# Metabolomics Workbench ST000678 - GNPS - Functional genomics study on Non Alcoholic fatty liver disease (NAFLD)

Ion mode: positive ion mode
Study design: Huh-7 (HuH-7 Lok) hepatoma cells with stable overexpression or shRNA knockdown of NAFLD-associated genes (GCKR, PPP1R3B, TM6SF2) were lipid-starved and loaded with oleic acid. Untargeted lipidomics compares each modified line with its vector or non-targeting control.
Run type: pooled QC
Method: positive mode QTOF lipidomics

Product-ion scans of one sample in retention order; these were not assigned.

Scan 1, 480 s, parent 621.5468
```
1) 236.2371;254
2) 237.2406;179
3) 254.2478;38
4) 264.2677;35
5) 265.2593;62
6) 339.2894;485
7) 573.5800;31
8) 585.5784;130
9) 603.5850;999
10) 621.5512;558
```

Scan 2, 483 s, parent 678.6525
```
1) 59.0627;104
2) 340.2912;127
3) 341.2965;66
4) 378.3016;100
5) 379.2862;134
6) 381.2968;110
7) 601.5176;60
8) 643.5555;250
9) 661.5621;282
10) 678.6447;999
```

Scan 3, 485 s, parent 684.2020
```
1) 207.0318;20
2) 221.0832;46
3) 266.9999;17
4) 281.0495;27
5) 295.1023;14
6) 341.0165;172
7) 355.0706;110
8) 400.9808;17
9) 429.0878;258
10) 684.2021;999
```

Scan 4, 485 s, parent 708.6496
```
1) 88.0759;29
2) 88.1132;400
3) 551.3391;36
4) 604.5529;38
5) 607.3737;36
6) 607.3938;30
7) 663.4461;125
8) 673.5721;41
9) 691.4967;41
10) 708.6436;999
```

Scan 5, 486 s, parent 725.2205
```
1) 643.5233;999
2) 664.4468;27
3) 665.4670;101
4) 725.2291;81
```

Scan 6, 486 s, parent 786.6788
```
1) 184.0723;781
2) 284.2917;40
3) 606.6157;649
4) 624.6266;999
```

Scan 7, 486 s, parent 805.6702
```
1) 143.1556;68
2) 184.0719;999
3) 185.0749;254
4) 186.0754;127
5) 548.4737;43
6) 745.5156;119
7) 762.5397;305
8) 770.6515;38
```

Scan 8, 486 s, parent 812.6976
```
1) 184.0721;252
2) 284.2911;41
3) 341.3034;20
4) 614.6204;30
5) 627.5295;219
6) 632.6296;707
7) 650.6422;999
8) 671.5925;172
9) 794.6820;104
```

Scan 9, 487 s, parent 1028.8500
```
1) 149.0217;58
2) 279.1588;62
3) 339.2871;165
4) 365.3079;30
5) 391.2836;675
6) 603.5338;999
7) 621.5391;90
8) 638.5732;721
9) 951.6470;81
10) 1028.8384;38
```

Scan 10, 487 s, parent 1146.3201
```
1) 281.0498;43
2) 355.0693;119
3) 371.1021;96
4) 429.0948;95
5) 445.1185;70
6) 503.1073;55
7) 835.6840;66
8) 836.1736;69
9) 1111.2825;107
10) 1146.3245;999
```

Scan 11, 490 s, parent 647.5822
```
1) 262.2521;160
2) 263.2563;116
3) 264.2689;34
4) 339.2896;94
5) 365.3061;69
6) 555.5108;99
7) 573.5232;48
8) 611.5931;102
9) 629.5363;34
10) 629.5995;999
```

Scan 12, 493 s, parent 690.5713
```
1) 311.2583;103
2) 339.2884;451
3) 340.2953;213
4) 341.2992;202
5) 342.3099;141
6) 343.3123;90
7) 391.3192;342
8) 575.5033;88
9) 655.5635;999
10) 673.5674;873
```

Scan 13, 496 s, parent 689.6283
```
1) 295.2401;64
2) 296.2450;82
3) 313.2518;131
4) 314.2572;129
5) 341.3053;999
6) 342.3088;935
7) 387.2881;136
8) 388.2919;187
9) 654.5518;311
10) 672.5615;490
```

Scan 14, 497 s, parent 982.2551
```
1) 266.9968;25
2) 281.0505;44
3) 297.0838;19
4) 341.0136;43
5) 355.0691;148
6) 371.1026;149
7) 429.0866;69
8) 445.1183;114
9) 519.1385;28
10) 982.2543;999
```

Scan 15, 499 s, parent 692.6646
```
1) 318.2881;88
2) 339.2885;392
3) 340.2925;566
4) 341.2959;300
5) 391.3207;157
6) 392.3249;361
7) 393.3289;344
8) 414.2680;103
9) 657.5736;999
10) 675.5819;985
```

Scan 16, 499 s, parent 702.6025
```
1) 311.2744;40
2) 325.2723;43
3) 329.2851;49
4) 339.2868;163
5) 379.3219;32
6) 403.3255;59
7) 620.5318;55
8) 667.5607;372
9) 685.5756;383
10) 702.5999;999
```

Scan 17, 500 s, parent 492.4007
```
1) 102.1280;999
2) 103.0554;21
3) 279.1553;26
4) 289.0804;27
5) 391.2791;73
6) 411.1129;82
7) 457.2708;22
8) 475.1714;57
9) 475.3160;138
10) 492.4064;758
```

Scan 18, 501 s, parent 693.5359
```
1) 339.2914;147
2) 340.2914;229
3) 341.2971;262
4) 342.3010;110
5) 392.3215;168
6) 393.3293;218
7) 394.3316;168
8) 658.5773;999
9) 676.5880;701
10) 693.5315;435
```

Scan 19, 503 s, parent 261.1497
```
1) 82.9967;175
2) 98.9754;877
3) 99.9794;480
4) 121.1012;264
5) 158.9934;999
6) 159.0327;363
7) 160.0396;486
8) 201.0576;204
9) 226.1912;289
10) 244.1111;150
```

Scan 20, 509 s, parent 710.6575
```
1) 88.1133;999
2) 604.6060;253
3) 605.6055;456
4) 622.6046;94
5) 623.6044;97
6) 662.5125;82
7) 670.6143;259
8) 675.5853;189
9) 692.5272;98
10) 692.6354;95
```

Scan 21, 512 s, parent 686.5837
```
1) 149.0233;368
2) 167.0347;102
3) 205.0803;85
4) 279.1611;355
5) 385.3441;57
6) 391.2829;999
7) 431.1048;39
8) 603.5370;42
9) 668.6054;39
10) 669.5166;39
```

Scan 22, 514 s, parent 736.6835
```
1) 88.1134;999
2) 431.2860;227
3) 630.6141;235
4) 631.6171;437
5) 648.6453;136
6) 649.6176;164
7) 649.6453;158
8) 654.6289;139
9) 676.4765;139
10) 701.5723;398
```

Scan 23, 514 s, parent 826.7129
```
1) 264.2679;114
2) 278.2843;77
3) 292.2997;22
4) 628.6383;126
5) 630.6555;21
6) 646.6458;480
7) 664.6596;37
8) 808.6982;999
9) 826.7043;848
```

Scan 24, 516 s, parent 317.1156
```
1) 59.0588;6
2) 98.9784;29
3) 256.9753;35
4) 258.2610;24
5) 259.1713;48
6) 317.1145;999
```

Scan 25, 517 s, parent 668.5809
```
1) 341.3027;219
2) 342.3071;389
3) 343.3094;230
4) 366.3079;114
5) 367.3127;105
6) 369.3005;166
7) 395.3154;89
8) 633.5702;999
9) 650.6370;192
10) 651.5792;81
```

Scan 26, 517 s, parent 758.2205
```
1) 147.0648;15
2) 184.0721;31
3) 221.0838;28
4) 281.0507;122
5) 341.0168;67
6) 355.0674;42
7) 415.0369;41
8) 429.0835;70
9) 503.1051;102
10) 758.2193;999
```

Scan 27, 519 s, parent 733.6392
```
1) 59.0633;68
2) 102.1290;20
3) 184.0739;106
4) 433.3282;23
5) 436.3547;17
6) 632.6373;81
7) 698.5906;16
8) 698.6360;20
9) 716.6096;19
10) 733.6290;999
```

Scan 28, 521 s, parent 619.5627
```
1) 250.2511;564
2) 251.2556;369
3) 252.2671;103
4) 253.2711;79
5) 264.2672;999
6) 265.2705;709
7) 282.2769;127
8) 283.2822;108
9) 589.6090;142
10) 601.6094;590
```

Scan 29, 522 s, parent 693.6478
```
1) 299.2720;44
2) 300.2762;42
3) 317.2842;84
4) 318.2870;84
5) 341.3051;312
6) 342.3087;291
7) 391.3210;208
8) 392.3243;274
9) 658.5845;999
10) 676.5955;409
```

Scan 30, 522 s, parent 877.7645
```
1) 59.0630;18
2) 576.5020;9
3) 577.5169;51
4) 578.5193;102
5) 603.5322;21
6) 604.5358;48
7) 736.6171;12
8) 736.6470;10
9) 834.6030;13
10) 877.7658;999
```

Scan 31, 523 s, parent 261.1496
```
1) 98.9717;999
2) 98.9830;736
3) 99.9810;928
4) 105.0708;337
5) 140.0007;681
6) 140.9785;293
7) 158.9985;518
8) 159.9905;104
9) 201.0631;700
10) 226.1350;124
```

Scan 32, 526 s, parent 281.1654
```
1) 121.0274;45
2) 122.0328;34
3) 123.0338;45
4) 149.0229;561
5) 150.0261;830
6) 151.0282;999
7) 205.0836;45
8) 206.0907;101
9) 207.0926;201
10) 281.1646;318
```

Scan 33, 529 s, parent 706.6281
```
1) 339.2870;41
2) 355.3218;48
3) 383.3166;64
4) 391.3176;38
5) 407.3564;43
6) 419.3480;37
7) 421.3672;40
8) 671.5945;637
9) 689.6071;157
10) 706.6187;999
```

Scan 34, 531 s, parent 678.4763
```
1) 264.2650;40
2) 265.2742;40
3) 292.3001;85
4) 293.3028;128
5) 294.3073;51
6) 642.6486;85
7) 659.6577;36
8) 660.6555;999
9) 678.4750;136
```

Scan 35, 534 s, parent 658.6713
```
1) 252.2679;88
2) 264.2682;999
3) 280.3009;85
4) 282.2798;142
5) 292.2982;919
6) 310.3108;138
7) 374.3751;46
8) 628.6389;101
9) 640.6368;535
```

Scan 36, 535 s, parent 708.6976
```
1) 59.0628;104
2) 265.2514;33
3) 381.2998;45
4) 409.3307;999
5) 437.3597;45
6) 575.5038;22
7) 603.5326;599
8) 631.5650;26
9) 632.6343;36
10) 691.5871;37
```

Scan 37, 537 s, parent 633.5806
```
1) 252.2685;80
2) 253.2708;58
3) 264.2685;999
4) 265.2715;757
5) 282.2775;156
6) 283.2817;116
7) 368.3867;29
8) 369.3862;23
9) 603.6246;104
10) 615.6253;371
```

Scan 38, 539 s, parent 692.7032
```
1) 59.0625;87
2) 301.1416;118
3) 302.1440;69
4) 369.3326;50
5) 413.2661;258
6) 414.2672;324
7) 577.5162;165
8) 657.5845;92
9) 674.6679;108
10) 692.7006;999
```

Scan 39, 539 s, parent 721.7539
```
1) 311.2559;31
2) 339.2885;178
3) 340.2914;163
4) 397.2757;80
5) 421.3672;151
6) 422.3706;222
7) 449.3959;31
8) 450.4006;57
9) 686.6149;999
10) 704.6241;161
```

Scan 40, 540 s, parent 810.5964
```
1) 313.2735;69
2) 493.4222;83
3) 519.4379;76
4) 521.4561;125
5) 523.4725;70
6) 549.4856;496
7) 551.4989;111
8) 577.5179;999
9) 793.6896;110
10) 810.5889;421
```

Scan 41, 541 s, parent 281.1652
```
1) 121.0285;35
2) 122.0311;26
3) 123.0337;40
4) 149.0228;572
5) 150.0259;721
6) 151.0282;999
7) 205.0865;34
8) 206.0891;77
9) 207.0916;152
10) 281.1678;226
```

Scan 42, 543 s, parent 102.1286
```
1) 57.0729;14
2) 58.0674;67
3) 60.0472;595
4) 60.0834;298
5) 74.0969;38
6) 84.0815;15
7) 102.1282;999
```

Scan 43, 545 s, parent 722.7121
```
1) 59.0629;56
2) 245.1897;37
3) 423.3493;999
4) 451.3803;83
5) 522.5234;84
6) 540.5371;30
7) 603.5318;475
8) 687.6172;176
9) 704.6880;34
10) 705.6151;90
```

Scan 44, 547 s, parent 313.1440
```
1) 88.1104;43
2) 91.0547;999
3) 121.0316;78
4) 149.0220;964
5) 205.0881;262
6) 221.1200;80
7) 239.0670;52
8) 253.1441;43
9) 296.2084;104
10) 313.1396;627
```

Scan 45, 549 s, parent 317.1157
```
1) 59.0628;28
2) 83.0842;15
3) 88.1191;15
4) 98.9750;20
5) 256.9676;188
6) 282.2453;14
7) 282.2619;41
8) 317.1137;999
```

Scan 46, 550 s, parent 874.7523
```
1) 573.4829;31
2) 575.4863;185
3) 577.4935;66
4) 589.5121;62
5) 601.5112;33
6) 603.5264;120
7) 605.5165;47
8) 839.7111;113
9) 857.7272;52
10) 874.7482;999
```

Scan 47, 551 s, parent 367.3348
```
1) 88.1129;999
2) 89.1164;339
3) 159.1180;21
4) 322.3055;50
5) 367.3365;364
```

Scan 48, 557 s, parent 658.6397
```
1) 360.3499;156
2) 640.6275;999
3) 658.6455;241
```

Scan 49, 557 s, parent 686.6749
```
1) 149.0235;164
2) 167.0315;40
3) 205.0880;41
4) 279.1590;153
5) 320.3322;141
6) 338.3428;34
7) 387.3571;64
8) 391.2822;563
9) 668.6722;35
10) 686.6732;999
```

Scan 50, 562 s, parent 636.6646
```
1) 268.2994;149
2) 286.3111;25
3) 313.2706;12
4) 339.2882;17
5) 368.3895;48
6) 601.5263;22
7) 618.6506;213
8) 619.5168;13
9) 619.6185;8
10) 636.6601;999
```

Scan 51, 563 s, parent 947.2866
```
1) 59.0637;28
2) 947.2838;999
```

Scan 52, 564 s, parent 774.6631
```
1) 264.2645;47
2) 284.2943;62
3) 449.3976;47
4) 504.5180;53
5) 505.4238;130
6) 522.5229;999
7) 540.5325;150
8) 739.6599;208
9) 756.7178;536
10) 757.6667;94
```

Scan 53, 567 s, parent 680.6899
```
1) 312.3257;21
2) 439.2042;41
3) 495.2629;170
4) 551.3189;268
5) 607.3894;306
6) 662.6741;361
7) 663.4504;999
8) 680.6862;603
```

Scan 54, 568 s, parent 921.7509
```
1) 576.5031;10
2) 602.5202;16
3) 603.5289;95
4) 604.5344;162
5) 605.5394;12
6) 606.5419;11
7) 622.5440;15
8) 886.7866;141
9) 904.7990;59
10) 921.7585;999
```

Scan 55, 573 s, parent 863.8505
```
1) 88.1129;104
2) 550.4902;108
3) 563.4688;146
4) 564.4683;143
5) 577.5182;134
6) 578.5264;89
7) 591.5304;140
8) 603.5353;149
9) 604.5381;379
10) 863.8466;999
```

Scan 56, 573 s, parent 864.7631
```
1) 519.4400;108
2) 549.4876;137
3) 551.4985;38
4) 565.4825;631
5) 577.5182;502
6) 591.4979;446
7) 593.5129;47
8) 619.5271;50
9) 847.7339;118
10) 864.7554;999
```

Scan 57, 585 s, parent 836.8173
```
1) 88.1131;350
2) 537.4504;36
3) 549.4868;999
4) 551.5030;36
5) 563.4771;34
6) 577.5158;577
7) 591.4957;24
8) 651.5329;31
9) 819.6830;27
10) 819.7173;23
```

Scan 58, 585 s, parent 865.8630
```
1) 88.1135;57
2) 521.4536;115
3) 550.4910;47
4) 552.5004;47
5) 565.4872;47
6) 577.5139;67
7) 578.5271;78
8) 592.5060;54
9) 783.6435;67
10) 865.8552;999
```

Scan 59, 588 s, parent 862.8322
```
1) 88.1132;794
2) 549.4869;237
3) 563.4666;97
4) 563.5168;119
5) 575.5027;999
6) 577.5172;678
7) 589.4853;55
8) 603.5323;814
9) 845.7273;96
10) 845.7787;82
```

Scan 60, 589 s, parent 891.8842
```
1) 88.1133;105
2) 547.4723;82
3) 577.5162;75
4) 578.5190;108
5) 591.4976;54
6) 592.4973;82
7) 604.5333;62
8) 621.4888;51
9) 874.7515;68
10) 891.8806;999
```

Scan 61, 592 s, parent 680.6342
```
1) 163.1465;21
2) 409.3778;89
3) 439.2034;60
4) 495.2639;192
5) 551.3245;197
6) 607.3891;329
7) 663.4512;999
8) 663.5922;29
9) 680.6296;351
```

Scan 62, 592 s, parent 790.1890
```
1) 184.0741;108
2) 517.4268;124
3) 519.4193;77
4) 519.4393;161
5) 521.4559;999
6) 545.4609;100
7) 547.4562;193
8) 549.4954;136
9) 575.4750;73
10) 605.5408;196
```

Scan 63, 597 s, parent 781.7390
```
1) 482.4279;649
2) 507.4389;461
3) 508.4436;839
4) 509.4568;553
5) 510.4590;999
6) 522.4586;751
7) 535.4703;446
8) 536.4754;921
9) 550.4898;512
10) 564.5071;553
```

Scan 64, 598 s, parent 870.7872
```
1) 545.4543;116
2) 546.4593;126
3) 547.4679;335
4) 571.4703;352
5) 573.4858;999
6) 575.5012;344
7) 599.5014;748
8) 600.5052;125
9) 601.5145;392
10) 853.7249;581
```

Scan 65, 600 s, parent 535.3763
```
1) 121.0991;23
2) 173.1312;25
3) 197.0799;265
4) 215.1742;27
5) 217.1978;26
6) 237.1221;29
7) 283.2557;25
8) 503.3420;52
9) 517.3679;58
10) 535.3793;999
```

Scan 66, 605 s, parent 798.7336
```
1) 497.4513;78
2) 498.4520;83
3) 523.4626;90
4) 524.4661;139
5) 525.4730;155
6) 526.4811;108
7) 551.4938;94
8) 552.4969;134
9) 553.4998;96
10) 798.7338;999
```

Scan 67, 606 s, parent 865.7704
```
1) 88.1133;999
2) 89.1173;125
3) 550.4910;80
4) 551.5012;390
5) 552.5063;684
6) 577.5174;219
7) 578.5244;336
8) 579.5283;114
9) 580.5437;225
10) 848.7409;129
```

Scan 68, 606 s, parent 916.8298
```
1) 88.1133;362
2) 577.5141;54
3) 603.5325;286
4) 604.5388;9
5) 605.5430;12
6) 617.5122;28
7) 629.5475;28
8) 631.5635;35
9) 899.7720;32
10) 916.8246;999
```

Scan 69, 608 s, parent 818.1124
```
1) 517.4021;62
2) 519.4336;143
3) 519.4612;61
4) 545.4551;202
5) 547.4697;521
6) 549.4840;999
7) 551.4967;64
8) 573.4821;114
9) 575.4935;216
10) 577.5181;123
```

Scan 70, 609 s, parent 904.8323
```
1) 74.0971;8
2) 88.1128;70
3) 102.1281;204
4) 575.4993;7
5) 577.5217;7
6) 591.5326;17
7) 603.5306;57
8) 604.5392;8
9) 605.5239;14
10) 904.8251;999
```

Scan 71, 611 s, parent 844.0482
```
1) 233.1924;115
2) 521.4516;148
3) 536.4839;54
4) 545.4548;285
5) 547.4814;162
6) 573.4796;216
7) 573.5025;98
8) 575.5023;999
9) 577.5181;168
10) 599.4995;64
```

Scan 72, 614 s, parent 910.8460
```
1) 575.5027;315
2) 587.5020;769
3) 589.5178;749
4) 601.5178;769
5) 611.5031;740
6) 613.5181;533
7) 625.5175;371
8) 639.5311;441
9) 892.8462;498
10) 893.7592;999
```

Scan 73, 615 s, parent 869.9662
```
1) 88.1126;379
2) 233.1986;201
3) 547.4766;999
4) 549.4992;342
5) 573.4871;408
6) 601.5113;868
7) 603.5366;682
8) 615.5121;356
9) 851.7525;227
10) 866.9335;215
```

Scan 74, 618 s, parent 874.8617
```
1) 265.2527;59
2) 550.4916;72
3) 551.4953;74
4) 574.4915;87
5) 575.5021;999
6) 601.5146;45
7) 603.5327;688
8) 604.5423;135
9) 605.5389;176
10) 857.7593;213
```

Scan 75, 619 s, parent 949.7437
```
1) 311.2357;74
2) 339.2880;80
3) 603.5345;653
4) 604.5386;999
5) 625.5170;72
6) 626.5238;122
7) 628.5383;80
8) 649.5187;272
9) 650.5234;566
10) 932.7787;347
```

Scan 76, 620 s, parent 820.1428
```
1) 521.4617;508
2) 523.4773;88
3) 547.4619;290
4) 547.4761;272
5) 549.4858;999
6) 551.4909;261
7) 551.5132;144
8) 575.4926;178
9) 575.5130;154
10) 577.5162;172
```

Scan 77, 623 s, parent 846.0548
```
1) 523.4606;108
2) 547.4761;465
3) 563.5037;781
4) 573.4778;115
5) 573.5000;126
6) 575.5025;647
7) 575.5297;100
8) 577.5197;999
9) 591.5228;171
10) 603.5364;329
```

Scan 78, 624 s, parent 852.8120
```
1) 550.4896;314
2) 551.4950;650
3) 552.4958;999
4) 553.5035;583
5) 576.5047;187
6) 577.5080;468
7) 578.5154;882
8) 579.5209;925
9) 580.5259;776
10) 581.5274;516
```

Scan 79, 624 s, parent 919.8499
```
1) 88.1129;148
2) 89.1164;16
3) 606.5568;16
4) 612.8854;20
5) 613.8913;354
6) 614.8947;729
7) 615.8977;215
8) 919.8466;999
```

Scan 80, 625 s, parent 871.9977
```
1) 538.4922;233
2) 549.4949;369
3) 564.5081;250
4) 573.4776;367
5) 575.4973;264
6) 578.5203;306
7) 589.5115;350
8) 601.5099;348
9) 602.5184;308
10) 603.5341;999
```

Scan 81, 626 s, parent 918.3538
```
1) 612.8849;142
2) 613.8895;982
3) 614.8944;147
4) 918.3498;999
```

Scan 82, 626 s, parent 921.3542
```
1) 102.1280;31
2) 613.8917;51
3) 614.8967;165
4) 615.9007;275
5) 616.9014;242
6) 617.8912;9
7) 921.3555;999
```

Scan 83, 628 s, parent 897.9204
```
1) 537.4906;391
2) 552.4945;340
3) 563.5004;551
4) 574.5049;425
5) 575.4849;318
6) 575.5089;999
7) 577.5200;453
8) 599.4977;451
9) 629.5469;501
10) 881.7675;582
```

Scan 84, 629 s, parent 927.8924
```
1) 575.5036;309
2) 576.5065;433
3) 602.5225;439
4) 603.5330;659
5) 604.5364;900
6) 627.5333;645
7) 628.5368;934
8) 630.5527;502
9) 656.5689;409
10) 910.7923;999
```

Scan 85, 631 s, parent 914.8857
```
1) 563.5016;71
2) 577.5165;70
3) 589.5190;274
4) 591.5330;113
5) 601.5175;99
6) 603.5327;567
7) 615.5336;999
8) 617.5479;139
9) 629.5493;231
10) 897.7910;267
```

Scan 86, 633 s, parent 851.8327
```
1) 549.4866;70
2) 550.4898;129
3) 551.5020;477
4) 552.5051;743
5) 577.5171;636
6) 578.5205;999
7) 579.5308;38
8) 580.5367;77
9) 606.5530;71
10) 834.7585;36
```

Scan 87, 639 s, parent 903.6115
```
1) 577.5168;278
2) 578.5195;390
3) 602.5209;136
4) 603.5307;879
5) 604.5344;999
6) 605.5510;133
7) 606.5474;235
8) 629.5480;198
9) 630.5511;352
10) 886.7908;317
```

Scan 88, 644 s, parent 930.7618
```
1) 603.5331;680
2) 604.5400;141
3) 605.5455;328
4) 606.5530;530
5) 607.5560;524
6) 628.5371;163
7) 629.5444;271
8) 630.5530;332
9) 631.5623;999
10) 913.8157;347
```

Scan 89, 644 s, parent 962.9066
```
1) 88.1127;14
2) 102.1283;378
3) 627.5166;9
4) 679.5455;11
5) 927.7851;8
6) 962.9006;999
```

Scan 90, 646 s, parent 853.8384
```
1) 551.5007;377
2) 552.5048;663
3) 579.5325;527
4) 580.5361;999
5) 608.5659;46
```

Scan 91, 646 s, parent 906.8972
```
1) 577.5177;216
2) 578.5204;526
3) 579.5240;508
4) 603.5337;232
5) 604.5366;626
6) 605.5422;841
7) 606.5507;974
8) 607.5539;999
9) 632.5681;409
10) 633.5711;467
```

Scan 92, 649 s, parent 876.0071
```
1) 575.5007;455
2) 576.5033;999
3) 577.5151;483
4) 578.5178;133
5) 601.5306;39
6) 602.5291;57
7) 603.5383;365
8) 604.5349;466
9) 605.5371;59
10) 858.7629;46
```

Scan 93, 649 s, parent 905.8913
```
1) 577.5165;318
2) 578.5198;427
3) 580.5365;85
4) 603.5314;536
5) 604.5352;728
6) 605.5462;749
7) 606.5500;999
8) 631.5634;240
9) 632.5669;402
10) 888.8073;194
```

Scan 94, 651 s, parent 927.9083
```
1) 339.2924;107
2) 602.5271;66
3) 603.5337;659
4) 604.5367;999
5) 605.5519;123
6) 627.5311;307
7) 628.5352;648
8) 629.5478;229
9) 630.5545;67
10) 910.7902;303
```

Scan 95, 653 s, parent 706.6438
```
1) 161.1324;30
2) 184.0731;27
3) 301.2911;38
4) 313.2933;22
5) 369.3516;999
6) 383.3632;227
7) 689.6176;64
8) 706.6467;426
```

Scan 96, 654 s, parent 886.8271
```
1) 563.5228;74
2) 575.4979;65
3) 577.5149;40
4) 579.5331;112
5) 587.4954;43
6) 601.5212;100
7) 603.5293;999
8) 613.5455;41
9) 615.5462;44
10) 629.5533;253
```

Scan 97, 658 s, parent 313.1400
```
1) 88.1102;66
2) 91.0548;913
3) 149.0242;999
4) 203.1763;89
5) 205.0831;167
6) 205.0954;256
7) 213.0870;68
8) 281.2542;104
9) 296.1883;80
10) 313.1376;96
```

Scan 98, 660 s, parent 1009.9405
```
1) 603.5317;151
2) 604.5362;214
3) 631.5646;255
4) 632.5686;412
5) 682.5831;261
6) 685.6106;222
7) 686.6143;466
8) 709.6122;310
9) 710.6143;709
10) 992.8707;999
```

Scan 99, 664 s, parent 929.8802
```
1) 578.5207;104
2) 602.5244;83
3) 603.5333;331
4) 604.5358;521
5) 605.5431;109
6) 606.5522;175
7) 629.5452;495
8) 630.5508;999
9) 631.5623;80
10) 912.8143;232
```

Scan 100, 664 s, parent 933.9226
```
1) 578.5222;253
2) 603.5342;321
3) 604.5373;511
4) 605.5490;260
5) 606.5526;449
6) 632.5681;458
7) 633.5798;651
8) 634.5827;999
9) 660.6002;361
10) 662.6143;329
```

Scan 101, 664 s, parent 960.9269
```
1) 604.5383;490
2) 605.5426;477
3) 632.5693;278
4) 633.5741;330
5) 659.5955;416
6) 660.6003;907
7) 661.6035;999
8) 688.6326;259
9) 689.6348;354
10) 943.8610;290
```

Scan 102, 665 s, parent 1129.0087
```
1) 547.4708;61
2) 549.4859;61
3) 575.4998;239
4) 577.5184;96
5) 601.5193;63
6) 603.5316;182
7) 829.7258;207
8) 855.7518;58
9) 857.7534;61
10) 1129.0072;999
```

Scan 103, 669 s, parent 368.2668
```
1) 88.0794;40
2) 88.1125;999
3) 89.1158;415
4) 90.1213;46
5) 323.3152;38
6) 351.2255;46
7) 368.2674;564
```

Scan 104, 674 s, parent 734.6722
```
1) 161.1309;35
2) 184.0732;263
3) 369.3524;999
4) 383.3708;95
5) 609.2554;22
6) 717.6554;33
7) 734.6805;567
```

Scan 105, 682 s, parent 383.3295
```
1) 95.0880;24
2) 121.1023;25
3) 189.1618;32
4) 217.1937;28
5) 229.1960;26
6) 287.2751;36
7) 301.1399;532
8) 301.2873;138
9) 313.2872;72
10) 383.3336;999
```

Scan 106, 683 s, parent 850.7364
```
1) 369.3514;55
2) 549.4857;78
3) 550.4877;75
4) 551.4997;642
5) 576.5024;28
6) 577.5166;999
7) 578.5185;36
8) 579.5261;74
9) 605.5459;57
```

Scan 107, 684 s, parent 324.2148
```
1) 102.1284;95
2) 149.0243;712
3) 181.0631;53
4) 205.0874;340
5) 223.1082;102
6) 241.1555;61
7) 279.1619;542
8) 282.1803;132
9) 307.1602;52
10) 324.2194;999
```

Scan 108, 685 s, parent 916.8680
```
1) 575.4980;347
2) 577.5192;60
3) 589.5145;37
4) 593.5756;40
5) 603.5324;999
6) 617.5459;353
7) 629.5461;43
8) 631.5620;43
9) 647.6262;47
10) 899.8304;53
```

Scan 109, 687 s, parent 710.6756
```
1) 179.1721;34
2) 287.2731;34
3) 301.2989;46
4) 369.3505;999
5) 383.3688;219
6) 411.3088;28
7) 710.6735;321
```

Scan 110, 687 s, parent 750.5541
```
1) 88.1128;70
2) 363.3310;12
3) 369.3489;75
4) 369.3705;8
5) 370.3542;125
6) 371.3560;77
7) 715.6511;16
8) 733.6669;14
9) 733.6964;11
10) 750.5518;999
```

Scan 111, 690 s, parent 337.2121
```
1) 59.0629;999
2) 84.0885;47
3) 236.1456;23
4) 254.1476;107
5) 277.9513;24
6) 295.1725;34
7) 337.2117;567
```

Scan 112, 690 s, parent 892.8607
```
1) 577.5193;297
2) 591.5273;625
3) 592.5325;252
4) 593.5535;999
5) 605.5475;520
6) 619.5964;971
7) 621.6174;512
8) 647.6223;259
9) 827.6742;261
10) 857.6974;215
```

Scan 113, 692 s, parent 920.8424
```
1) 367.3370;26
2) 369.3507;30
3) 621.5577;999
4) 623.5737;91
5) 649.5901;466
6) 920.8392;941
```

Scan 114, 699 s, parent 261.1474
```
1) 54.9891;198
2) 98.9734;644
3) 99.9794;178
4) 139.9986;999
5) 140.9670;106
6) 158.9987;224
7) 159.9969;225
8) 201.0536;756
9) 201.0692;252
10) 219.1131;263
```

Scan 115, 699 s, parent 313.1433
```
1) 57.0704;53
2) 88.1106;35
3) 91.0547;831
4) 105.0319;52
5) 149.0232;999
6) 205.0848;256
7) 212.1360;30
8) 254.1535;43
9) 281.2575;34
10) 313.1479;581
```

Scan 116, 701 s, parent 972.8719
```
1) 649.5880;164
2) 673.5897;970
3) 972.8726;999
```

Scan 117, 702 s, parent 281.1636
```
1) 121.0295;43
2) 122.0332;32
3) 123.0330;29
4) 149.0229;479
5) 150.0265;821
6) 151.0286;999
7) 205.0863;35
8) 206.0890;92
9) 207.0914;192
10) 281.1643;244
```

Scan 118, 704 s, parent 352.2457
```
1) 59.0636;21
2) 74.0977;999
3) 86.0944;25
4) 102.1345;22
5) 352.2476;479
```
